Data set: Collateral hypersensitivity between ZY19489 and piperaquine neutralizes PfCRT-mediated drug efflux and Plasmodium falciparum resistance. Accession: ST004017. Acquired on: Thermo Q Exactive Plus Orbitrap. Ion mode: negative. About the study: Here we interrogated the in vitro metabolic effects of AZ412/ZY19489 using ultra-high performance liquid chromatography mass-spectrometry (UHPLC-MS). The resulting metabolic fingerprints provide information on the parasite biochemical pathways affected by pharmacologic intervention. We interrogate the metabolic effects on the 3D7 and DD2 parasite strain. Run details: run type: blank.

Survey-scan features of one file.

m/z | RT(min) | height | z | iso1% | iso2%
133.051 | 8.10 | 9.3e4 | - | - | -
219.087 | 8.15 | 2.6e5 | - | - | -
158.082 | 8.19 | 1.6e5 | - | - | -
218.103 | 8.23 | 9.4e4 | - | - | -
119.035 | 8.26 | 2.1e5 | - | - | -
219.087 | 8.31 | 2.8e5 | - | - | -
205.072 | 8.34 | 5.8e4 | - | - | -
219.087 | 8.38 | 2.8e5 | - | - | -
151.023 | 8.38 | 1.7e5 | - | - | -
150.023 | 8.44 | 1.3e5 | - | - | -
196.026 | 8.45 | 1.3e5 | - | - | -
219.087 | 8.49 | 2.9e5 | - | - | -
159.011 | 8.49 | 1.1e5 | - | - | -
132.013 | 8.49 | 5.6e4 | - | - | -
223.020 | 8.53 | 1.8e5 | - | - | -
133.009 | 8.53 | 7.3e4 | - | - | -
151.020 | 8.54 | 1.8e5 | - | - | -
219.087 | 8.55 | 3.0e5 | - | - | -
209.004 | 8.55 | 6.8e4 | - | - | -
119.035 | 8.56 | 1.8e5 | - | - | -
174.046 | 8.57 | 1.1e5 | - | - | -
205.053 | 8.57 | 6.8e4 | - | - | -
219.087 | 8.71 | 3.1e5 | - | - | -
175.042 | 8.72 | 4.3e5 | - | - | -
176.037 | 8.72 | 3.8e5 | - | - | -
119.035 | 8.72 | 1.8e5 | - | - | -
197.022 | 8.72 | 1.4e5 | - | - | -
112.986 | 8.72 | 7.5e4 | - | - | -
204.124 | 8.72 | 7.2e4 | - | - | -
205.072 | 8.72 | 6.8e4 | - | - | -
219.087 | 8.77 | 3.3e5 | - | - | -
146.027 | 8.77 | 7.7e4 | - | - | -
99.045 | 8.85 | 1.2e5 | - | - | -
127.001 | 8.86 | 3.5e5 | - | - | -
142.020 | 8.86 | 1.5e5 | - | - | -
161.026 | 8.92 | 7.7e4 | - | - | -
119.035 | 8.94 | 1.5e5 | - | - | -
218.103 | 8.94 | 9.5e4 | - | - | -
322.187 | 8.97 | 8.1e4 | - | - | -
219.087 | 8.98 | 3.3e5 | 1 | 11 | -
105.017 | 8.99 | 2.2e5 | - | - | -
159.066 | 9.00 | 1.5e5 | - | - | -
204.124 | 9.03 | 7.6e4 | - | - | -
205.072 | 9.03 | 7.6e4 | - | - | -
219.087 | 9.07 | 3.3e5 | - | - | -
119.035 | 9.07 | 1.4e5 | - | - | -
179.015 | 9.07 | 6.7e4 | - | - | -
204.124 | 9.12 | 7.1e4 | - | - | -
219.087 | 9.14 | 3.0e5 | - | - | -
133.992 | 9.14 | 8.5e4 | - | - | -
219.087 | 9.18 | 3.2e5 | - | - | -
119.035 | 9.18 | 1.3e5 | - | - | -
308.208 | 9.20 | 1.1e5 | - | - | -
306.193 | 9.20 | 8.3e4 | - | - | -
140.108 | 9.25 | 1.1e5 | - | - | -
146.966 | 9.29 | 1.7e5 | - | - | -
143.991 | 9.29 | 9.4e4 | - | - | -
326.193 | 9.30 | 2.7e5 | 1 | 11 | -
243.899 | 9.30 | 6.9e4 | - | - | -
124.984 | 9.30 | 5.9e4 | - | - | -
280.177 | 9.34 | 1.1e5 | - | - | -
104.021 | 9.40 | 1.1e5 | - | - | -
177.021 | 9.42 | 1.1e5 | - | - | -
85.029 | 9.46 | 1.3e5 | - | - | -
204.124 | 9.46 | 8.3e4 | - | - | -
110.976 | 9.49 | 7.4e4 | - | - | -
145.051 | 10.46 | 2.3e5 | 1 | 6 | -
156.103 | 10.71 | 4.0e5 | - | - | -
175.042 | 10.71 | 2.8e5 | - | - | -
160.936 | 10.71 | 1.7e5 | - | - | -
133.051 | 10.89 | 8.8e4 | - | - | -
219.087 | 11.02 | 1.8e5 | - | - | -
156.103 | 11.16 | 3.9e5 | - | - | -
218.104 | 11.16 | 8.8e4 | - | - | -
147.066 | 11.24 | 1.8e5 | 1 | 6 | -
218.104 | 11.27 | 9.6e4 | - | - | -
177.021 | 11.30 | 5.9e4 | - | - | -
205.072 | 11.37 | 6.7e4 | - | - | -
179.015 | 11.37 | 6.2e4 | - | - | -
116.035 | 11.41 | 2.1e5 | - | - | -
179.015 | 11.44 | 5.6e4 | - | - | -
179.015 | 11.58 | 6.2e4 | - | - | -
205.072 | 11.65 | 6.7e4 | - | - | -
179.015 | 11.66 | 7.0e4 | - | - | -
171.066 | 11.68 | 4.2e5 | 1 | 10 | -
127.040 | 11.70 | 6.2e4 | - | - | -
205.072 | 11.74 | 7.3e4 | - | - | -
172.901 | 11.79 | 1.1e5 | - | - | -
174.899 | 11.80 | 1.2e5 | - | - | -
143.035 | 11.80 | 5.6e4 | - | - | -
205.072 | 11.81 | 8.2e4 | - | - | -
153.016 | 11.84 | 4.2e5 | - | - | -
152.019 | 11.84 | 3.2e5 | - | - | -
177.077 | 11.84 | 2.9e5 | 1 | 9 | -
133.009 | 11.84 | 8.6e4 | - | - | -
198.022 | 11.86 | 5.7e4 | - | - | -
179.015 | 11.90 | 7.3e4 | - | - | -
205.072 | 11.91 | 8.9e4 | - | - | -
154.015 | 11.91 | 7.2e4 | - | - | -
199.018 | 11.91 | 5.7e4 | - | - | -
116.035 | 11.98 | 2.8e5 | 1 | 5 | -
287.198 | 11.98 | 5.6e4 | - | - | -
217.089 | 12.07 | 7.6e4 | - | - | -
205.072 | 12.08 | 9.4e4 | - | - | -
239.091 | 12.10 | 6.6e4 | - | - | -
209.059 | 12.16 | 7.3e4 | - | - | -
262.130 | 12.16 | 6.9e4 | - | - | -
117.019 | 12.19 | 4.7e5 | 1 | 4 | -
344.281 | 12.20 | 1.1e5 | 1 | 17 | -
205.072 | 12.23 | 1.1e5 | - | - | -
178.018 | 12.23 | 5.7e4 | - | - | -
299.006 | 12.24 | 1.5e5 | 1 | 9 | -
284.991 | 12.24 | 6.9e4 | - | - | -
201.026 | 12.25 | 7.1e4 | - | - | -
218.104 | 12.27 | 1.5e5 | 1 | 11 | -
179.015 | 12.27 | 7.3e4 | - | - | -
202.988 | 12.29 | 3.1e5 | 1 | 6 | -
155.035 | 12.33 | 2.6e5 | 1 | 9 | -
111.045 | 12.33 | 1.1e5 | - | - | -
261.060 | 12.33 | 6.3e4 | - | - | -
151.040 | 12.39 | 9.7e4 | - | - | -
233.122 | 12.39 | 6.5e4 | - | - | -
179.015 | 12.40 | 7.7e4 | - | - | -
178.018 | 12.41 | 5.8e4 | - | - | -
204.124 | 12.46 | 7.1e4 | - | - | -
179.015 | 12.50 | 7.6e4 | - | - | -
245.034 | 12.51 | 1.6e5 | - | - | -
178.018 | 12.54 | 5.9e4 | - | - | -
219.143 | 12.64 | 1.2e5 | - | - | -
207.049 | 12.64 | 1.1e5 | - | - | -
183.028 | 12.64 | 9.9e4 | - | - | -
142.051 | 12.74 | 1.1e5 | - | - | -
173.101 | 12.74 | 9.8e4 | - | - | -
178.018 | 12.74 | 6.4e4 | - | - | -
115.004 | 12.79 | 1.5e5 | - | - | -
200.166 | 12.79 | 1.5e5 | - | - | -
183.066 | 12.81 | 8.7e4 | - | - | -
261.135 | 12.85 | 6.5e4 | - | - | -
178.018 | 12.87 | 6.5e4 | - | - | -
169.048 | 12.88 | 4.7e5 | 1 | 7 | -
168.067 | 12.88 | 3.5e5 | - | - | -
205.072 | 12.88 | 8.4e4 | - | - | -
229.192 | 12.88 | 6.2e4 | - | - | -
147.047 | 12.89 | 7.8e4 | - | - | -
161.082 | 12.90 | 1.3e5 | - | - | -
193.034 | 12.90 | 6.8e4 | - | - | -
244.192 | 12.91 | 7.1e4 | - | - | -
205.072 | 12.93 | 9.0e4 | - | - | -
131.035 | 13.01 | 3.5e5 | 1 | 8 | -
159.030 | 13.01 | 2.5e5 | 1 | 7 | -
195.030 | 13.02 | 6.8e4 | - | - | -
222.023 | 13.07 | 5.8e4 | - | - | -
218.103 | 13.13 | 9.8e4 | - | - | -
197.023 | 13.18 | 1.9e5 | - | - | -
189.077 | 13.18 | 1.4e5 | - | - | -
234.135 | 13.18 | 1.1e5 | - | - | -
179.015 | 13.18 | 9.2e4 | - | - | -
240.033 | 13.18 | 6.1e4 | - | - | -
177.016 | 13.18 | 5.9e4 | - | - | -
204.124 | 13.18 | 5.7e4 | - | - | -
178.018 | 13.21 | 6.7e4 | - | - | -
147.030 | 13.23 | 2.4e5 | 1 | 7 | -
157.051 | 13.23 | 8.2e4 | - | - | -
228.124 | 13.23 | 5.8e4 | - | - | -
218.103 | 13.28 | 1.0e5 | - | - | -
258.208 | 13.31 | 1.2e5 | - | - | -
205.072 | 13.31 | 6.3e4 | - | - | -
147.066 | 13.33 | 1.2e5 | - | - | -
133.014 | 13.35 | 2.1e5 | - | - | -
196.026 | 13.35 | 1.8e5 | - | - | -
202.109 | 13.35 | 1.2e5 | - | - | -
303.229 | 13.35 | 7.1e4 | - | - | -
191.093 | 13.39 | 4.7e5 | - | - | -
112.041 | 13.43 | 3.2e5 | 1 | 6 | -
218.065 | 13.43 | 2.2e5 | - | - | -
217.069 | 13.43 | 1.1e5 | - | - | -
246.057 | 13.43 | 6.2e4 | - | - | -
228.197 | 13.47 | 3.4e5 | 1 | 14 | -
117.056 | 13.49 | 3.2e5 | 1 | 6 | -
163.061 | 13.50 | 1.6e5 | - | - | -
131.035 | 13.53 | 3.5e5 | 1 | 7 | -
171.066 | 13.53 | 2.5e5 | 1 | 9 | -
179.015 | 13.53 | 8.1e4 | - | - | -
154.087 | 13.54 | 3.1e5 | 1 | 10 | -
185.046 | 13.57 | 5.7e4 | - | - | -
218.103 | 13.60 | 1.0e5 | - | - | -
240.124 | 13.61 | 6.6e4 | - | - | -
150.056 | 13.61 | 6.0e4 | - | - | -
178.018 | 13.62 | 6.6e4 | - | - | -
112.986 | 13.63 | 3.3e5 | - | - | -
179.015 | 13.63 | 8.6e4 | - | - | -
188.093 | 13.64 | 1.1e5 | - | - | -
161.046 | 13.70 | 3.9e5 | - | - | -
242.213 | 13.70 | 8.7e4 | 1 | 17 | -
153.056 | 13.71 | 8.0e4 | - | - | -
197.082 | 13.76 | 9.1e4 | - | - | -
219.085 | 13.78 | 7.3e4 | - | - | -
304.107 | 13.78 | 6.2e4 | - | - | -
192.096 | 13.79 | 5.3e5 | 1 | 12 | -
130.051 | 13.79 | 2.8e5 | - | - | -
